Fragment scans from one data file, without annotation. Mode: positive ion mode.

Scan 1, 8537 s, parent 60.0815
HIGH:
44.0499, 45.0575, 60.0807
MID:
42.0340, 43.0174
LOW:
43.0279

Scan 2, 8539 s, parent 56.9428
HIGH:
56.9425
MID:
42.0329, 41.0386

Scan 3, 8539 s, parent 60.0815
HIGH:
44.0498, 45.0576
MID:
60.0813
LOW:
43.0300, 41.0384, 43.0174

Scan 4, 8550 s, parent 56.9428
HIGH:
56.9419
LOW:
55.0535, 54.9367

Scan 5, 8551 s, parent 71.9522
HIGH:
71.9518, 44.0502
MID:
55.9348, 55.9576, 42.0342, 54.0352, 44.0128
LOW:
58.5933, 40.1093, 40.0910

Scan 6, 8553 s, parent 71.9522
HIGH:
71.9520, 44.0502
MID:
55.9344, 42.0344
LOW:
55.9566, 56.0513, 53.9391, 40.0721

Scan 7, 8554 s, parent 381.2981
HIGH:
381.2969
MID:
115.9599, 99.9860, 340.1992, 250.1414, 274.9152, 333.0432, 299.8282
LOW:
61.0396, 232.8867, 331.2207, 263.8030, 339.9233, 188.0242, 285.0704, 295.2021, 212.9290, 301.8226, 180.0715, 274.9572, 157.0984, 258.9311

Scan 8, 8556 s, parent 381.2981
HIGH:
381.2951
MID:
337.1681, 217.1205, 275.9673, 200.8275, 57.0703, 117.9586, 226.8028, 248.1382, 99.1139
LOW:
297.1312, 290.8372, 322.9294, 204.8212, 340.9742, 259.8194, 131.9846, 335.3293, 338.3755, 349.1224, 276.7633, 186.8966

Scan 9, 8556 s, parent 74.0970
HIGH:
46.0656, 44.0501
MID:
74.0965, 45.0579

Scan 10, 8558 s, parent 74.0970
HIGH:
46.0656, 44.0501
MID:
74.0965
LOW:
45.0578

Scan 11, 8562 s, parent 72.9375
HIGH:
72.9372, 55.9346
MID:
45.0339
LOW:
41.0386, 43.0189, 44.9979

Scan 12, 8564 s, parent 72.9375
HIGH:
55.9347, 72.9373
MID:
45.0337, 43.0190

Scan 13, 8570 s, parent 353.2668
HIGH:
353.2666, 73.0394
MID:
204.8131, 46.0629, 61.0395, 221.1147, 74.0957, 335.1422, 335.2648, 102.1266, 73.0276, 162.9129, 111.1161, 90.9752, 230.8845, 245.8524, 208.9505, 181.0255, 126.9492
LOW:
213.0391, 136.9534, 187.0099

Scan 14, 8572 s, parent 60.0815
HIGH:
44.0502, 60.0811
MID:
45.0576
LOW:
43.0291

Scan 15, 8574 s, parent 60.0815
HIGH:
44.0500, 45.0575
MID:
60.0812, 43.0288, 43.0182, 42.0342

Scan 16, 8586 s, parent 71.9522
HIGH:
71.9521
MID:
44.0501, 45.0531, 57.0581, 55.9568, 42.0344, 55.9342
LOW:
44.9793, 40.1127, 40.2085, 56.1344, 40.0002

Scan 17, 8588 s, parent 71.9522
HIGH:
71.9518
MID:
44.0499, 55.9573, 42.0335, 57.0585, 55.9344
LOW:
70.0650, 43.0192, 40.3100

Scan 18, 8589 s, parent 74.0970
HIGH:
46.0656, 44.0500
MID:
74.0966
LOW:
45.0573

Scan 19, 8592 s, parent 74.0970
HIGH:
46.0657
MID:
44.0500, 74.0967

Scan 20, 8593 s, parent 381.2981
HIGH:
381.2965
MID:
47.0683, 313.7892, 58.0620, 298.8091, 340.1902, 156.8843, 292.9265
LOW:
214.9192, 225.0780, 125.0945, 348.9105, 223.0887, 279.7609, 322.7900, 100.1113, 309.2495, 286.8528, 58.9619, 333.0527, 273.7958, 322.8382

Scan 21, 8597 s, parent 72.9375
HIGH:
55.9347, 72.9375
MID:
45.0341
LOW:
57.0589, 44.0492

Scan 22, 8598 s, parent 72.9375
HIGH:
72.9373, 55.9348
MID:
45.0339, 41.0385, 43.0182

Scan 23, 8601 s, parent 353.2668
HIGH:
353.2654, 174.9310
MID:
191.1781, 228.1328, 46.0652, 166.0428, 123.1149, 88.1103, 140.0246, 81.0683, 97.0999, 90.9756, 203.0679, 264.8012, 275.1951, 336.2809, 57.0708, 278.8135, 274.9576, 310.1567, 218.0701, 319.0701

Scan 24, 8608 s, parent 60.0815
HIGH:
44.0500, 45.0577
MID:
60.0812, 43.0181, 42.0336

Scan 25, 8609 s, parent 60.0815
HIGH:
44.0500, 45.0577
MID:
60.0812
LOW:
43.0177

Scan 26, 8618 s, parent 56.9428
HIGH:
56.9413
MID:
41.0394

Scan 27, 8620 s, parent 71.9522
HIGH:
71.9517, 44.0498
MID:
55.9344, 55.9558
LOW:
40.1816, 57.0574, 42.0329, 40.0059, 40.1650, 40.1928, 56.0376

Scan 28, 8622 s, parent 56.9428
HIGH:
56.9420
MID:
54.9380

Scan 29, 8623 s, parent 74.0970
HIGH:
46.0656, 44.0500
MID:
74.0963
LOW:
45.0579

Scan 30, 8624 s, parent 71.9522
HIGH:
71.9520, 44.0498
MID:
42.0343, 57.0568, 55.0539, 55.9569
LOW:
55.9342, 44.2364, 55.5657

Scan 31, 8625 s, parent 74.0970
HIGH:
46.0655, 44.0499, 74.0965
LOW:
45.0576

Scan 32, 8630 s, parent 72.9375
HIGH:
72.9371, 55.9347
MID:
45.0341
LOW:
44.0138, 41.0380

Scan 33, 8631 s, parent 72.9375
HIGH:
72.9370, 55.9344
MID:
43.0178, 45.0338
LOW:
43.0355, 42.0331

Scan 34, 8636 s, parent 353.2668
HIGH:
353.2657, 100.9871, 131.0845, 272.3029, 127.0372, 158.8874, 121.1024, 338.7979
MID:
81.0702, 262.8945, 310.1530, 262.7998, 88.9509, 313.7988, 246.7917, 137.0529, 335.1929, 258.8885, 203.8965, 202.8611, 248.8941, 212.8417

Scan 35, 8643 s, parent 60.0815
HIGH:
44.0500, 45.0577
MID:
43.0182, 60.0809

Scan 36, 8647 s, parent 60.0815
HIGH:
44.0501, 45.0578
MID:
60.0811, 43.0189
LOW:
43.0284

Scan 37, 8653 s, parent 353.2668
HIGH:
353.2627, 239.1113, 258.9013, 176.0219, 278.7984, 100.0764, 271.1132, 168.9833, 170.9220, 223.2040, 218.9897, 223.0524
MID:
51.9411, 336.3233, 178.9953, 185.0143, 249.0194, 293.0134, 128.0666, 324.7970, 304.0546, 290.9983

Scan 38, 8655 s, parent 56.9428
HIGH:
56.9418
MID:
41.0396

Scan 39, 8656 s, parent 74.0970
HIGH:
46.0655, 44.0501
MID:
74.0965, 45.0580

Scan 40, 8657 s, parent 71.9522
HIGH:
71.9516, 44.0497
LOW:
42.0346, 55.9341, 55.9572, 57.0575

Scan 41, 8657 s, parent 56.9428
HIGH:
56.9414, 41.0388, 41.0270

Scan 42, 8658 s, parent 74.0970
HIGH:
46.0655, 44.0501, 74.0966
MID:
45.0576

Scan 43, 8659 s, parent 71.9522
HIGH:
71.9519, 44.0501, 55.9574
MID:
42.0335, 55.9345, 57.0581, 43.0180
LOW:
53.9390, 43.9526, 56.0484, 42.3172

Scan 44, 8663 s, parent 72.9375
HIGH:
72.9372, 55.9346
MID:
45.0340
LOW:
43.0175, 53.9393, 43.0551

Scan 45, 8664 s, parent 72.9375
HIGH:
72.9370, 55.9348
MID:
45.0340
LOW:
57.0336, 43.0188, 58.0418

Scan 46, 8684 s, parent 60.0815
HIGH:
44.0501
MID:
60.0808, 45.0578, 43.0183, 43.0276
LOW:
42.0349

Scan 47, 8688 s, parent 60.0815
HIGH:
44.0500
MID:
45.0578, 60.0813, 43.0185
LOW:
42.0330

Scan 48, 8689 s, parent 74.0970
HIGH:
46.0655, 44.0499
MID:
74.0966
LOW:
45.0583

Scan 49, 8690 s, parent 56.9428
HIGH:
56.9420
LOW:
54.9365

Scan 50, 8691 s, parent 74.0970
HIGH:
46.0655, 44.0500
MID:
74.0966
LOW:
45.0576

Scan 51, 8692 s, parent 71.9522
HIGH:
71.9515
MID:
42.0338, 44.0503, 55.9581, 55.9348
LOW:
55.0538, 56.0506, 57.0563, 56.9714

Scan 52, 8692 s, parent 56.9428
HIGH:
56.9423
LOW:
41.0388, 44.9960, 40.0187

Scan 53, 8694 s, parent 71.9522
HIGH:
71.9520
MID:
55.9346, 44.0500, 42.0332, 55.9574
LOW:
41.0383, 56.0498, 57.4575, 56.9634, 55.0568, 44.3242

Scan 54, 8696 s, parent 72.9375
HIGH:
72.9370, 55.9346
MID:
45.0339, 43.0179
LOW:
44.0133, 41.0381

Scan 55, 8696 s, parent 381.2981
HIGH:
381.3012
MID:
145.0257, 190.8923, 158.8654, 95.0822, 293.1624, 99.9855, 84.9595, 181.0465, 258.8268, 163.1072, 85.0638, 318.3062, 160.8995, 305.1491, 123.0774, 146.9334
LOW:
268.9239, 364.3586, 133.9084, 249.8650, 112.9879

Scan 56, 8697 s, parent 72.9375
HIGH:
55.9346, 72.9370
MID:
45.0342, 43.0183, 42.0342
LOW:
44.0125

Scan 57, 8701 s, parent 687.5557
HIGH:
319.2234, 87.0987, 646.9109, 431.0791, 71.0857, 543.8640, 40.9622
MID:
492.9436, 625.6183, 524.7592, 73.9266, 553.9560, 449.8117, 334.9563, 320.2266, 235.9042, 607.4257, 607.0137, 654.9356, 119.9497, 531.1255, 577.8060

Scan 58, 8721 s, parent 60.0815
HIGH:
44.0500, 45.0578
MID:
43.0182, 60.0813, 43.0285

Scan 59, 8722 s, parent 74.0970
HIGH:
46.0657, 44.0503
MID:
74.0966, 45.0579

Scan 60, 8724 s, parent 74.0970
HIGH:
46.0656, 44.0502
MID:
74.0966

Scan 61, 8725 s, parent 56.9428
HIGH:
56.9420
MID:
42.0342

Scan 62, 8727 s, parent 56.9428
HIGH:
56.9420
MID:
54.9358
LOW:
40.0269

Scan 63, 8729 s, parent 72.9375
HIGH:
72.9370, 55.9346
MID:
45.0339, 43.0184, 44.0497

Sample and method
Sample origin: Homo sapiens
Instrument: 6545 Q-TOF LC/MS
Study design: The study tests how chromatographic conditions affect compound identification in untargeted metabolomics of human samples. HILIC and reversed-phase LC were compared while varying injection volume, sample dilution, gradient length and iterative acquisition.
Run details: dose: 10 uL injection
Title: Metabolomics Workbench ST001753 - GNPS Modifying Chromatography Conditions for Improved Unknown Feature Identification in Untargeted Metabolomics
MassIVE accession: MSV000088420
